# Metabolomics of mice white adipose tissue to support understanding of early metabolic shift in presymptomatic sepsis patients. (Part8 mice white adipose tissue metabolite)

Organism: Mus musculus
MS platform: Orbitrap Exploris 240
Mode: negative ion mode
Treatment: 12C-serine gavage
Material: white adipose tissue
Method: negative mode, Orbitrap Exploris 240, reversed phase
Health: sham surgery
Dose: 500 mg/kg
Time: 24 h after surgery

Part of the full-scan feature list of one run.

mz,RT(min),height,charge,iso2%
474.193,13.02,1.0e5,-,-
477.141,13.02,1.0e5,-,-
455.787,13.02,3.4e4,-,-
592.763,13.02,2.6e4,-,-
536.166,13.03,6.5e4,-,-
756.025,13.03,5.0e4,-,-
539.825,13.03,3.8e4,-,-
340.203,13.03,3.3e4,-,-
136.872,13.03,3.2e4,-,-
178.904,13.03,3.1e4,-,-
766.054,13.04,7.9e4,-,-
308.864,13.04,4.5e4,-,-
372.901,13.04,4.1e4,-,-
582.881,13.04,2.8e4,-,-
487.170,13.05,4.8e4,-,-
669.749,13.06,3.6e4,-,-
690.750,13.06,3.5e4,-,-
179.903,13.06,3.0e4,-,-
309.857,13.07,4.9e4,-,-
507.876,13.07,4.0e4,-,-
101.981,13.07,3.3e4,-,-
678.797,13.07,3.1e4,-,-
576.862,13.08,3.8e4,-,-
187.873,13.08,3.0e4,-,-
624.708,13.09,4.3e4,-,-
333.864,13.09,3.7e4,-,-
679.705,13.09,3.5e4,-,-
214.926,13.09,3.4e4,-,-
219.951,13.11,1.2e5,-,-
200.859,13.11,8.1e4,-,-
165.844,13.11,4.5e4,-,-
248.922,13.11,4.1e4,-,-
350.858,13.11,3.5e4,-,-
330.899,13.11,3.3e4,-,-
284.878,13.11,3.3e4,-,-
136.906,13.11,3.1e4,-,-
114.949,13.11,3.0e4,-,-
222.841,13.11,2.9e4,-,-
89.941,13.12,4.3e4,-,-
611.717,13.12,3.7e4,-,-
550.799,13.12,3.5e4,-,-
147.942,13.12,3.2e4,-,-
236.920,13.12,2.9e4,-,-
526.810,13.12,2.8e4,-,-
167.923,13.12,2.7e4,-,-
102.934,13.13,9.9e4,-,-
538.826,13.13,3.2e4,-,-
778.710,13.13,3.1e4,-,-
535.807,13.13,3.0e4,-,-
426.103,13.13,2.8e4,-,-
793.691,13.14,4.6e4,-,-
321.872,13.14,4.1e4,-,-
766.695,13.14,3.7e4,-,-
579.811,13.14,3.2e4,-,-
290.890,13.14,3.0e4,-,-
250.884,13.15,4.5e4,-,-
224.909,13.15,4.5e4,-,-
463.890,13.15,4.1e4,-,-
314.848,13.15,3.6e4,-,-
330.827,13.15,3.6e4,-,-
860.679,13.15,3.6e4,-,-
182.902,13.15,3.4e4,-,-
166.920,13.15,2.7e4,-,-
189.889,13.16,3.5e4,-,-
157.863,13.16,3.2e4,-,-
414.851,13.16,3.0e4,-,-
363.883,13.16,2.9e4,-,-
398.887,13.17,3.3e4,-,-
426.828,13.17,3.3e4,-,-
557.813,13.17,3.2e4,-,-
306.859,13.17,3.2e4,-,-
174.951,13.17,3.0e4,-,-
209.919,13.17,2.7e4,-,-
219.951,13.18,1.3e5,-,-
132.923,13.18,4.9e4,-,-
271.874,13.18,4.5e4,-,-
201.867,13.18,4.2e4,-,-
602.766,13.18,3.1e4,-,-
328.890,13.18,2.9e4,-,-
262.859,13.18,2.8e4,-,-
275.879,13.18,2.6e4,-,-
102.934,13.19,8.3e4,-,-
319.890,13.19,4.4e4,-,-
325.906,13.19,3.7e4,-,-
146.884,13.19,3.4e4,-,-
539.826,13.19,3.2e4,-,-
266.897,13.20,3.4e4,-,-
454.135,13.22,3.7e4,-,-
432.182,13.22,3.5e4,-,-
320.834,13.22,2.9e4,-,-
216.870,13.23,3.6e4,-,-
123.911,13.23,3.3e4,-,-
748.724,13.24,3.5e4,-,-
483.792,13.24,3.5e4,-,-
138.899,13.24,2.8e4,-,-
221.843,13.25,3.6e4,-,-
764.695,13.25,3.2e4,-,-
187.097,13.25,3.0e4,-,-
744.785,13.25,2.6e4,-,-
404.954,13.25,2.6e4,-,-
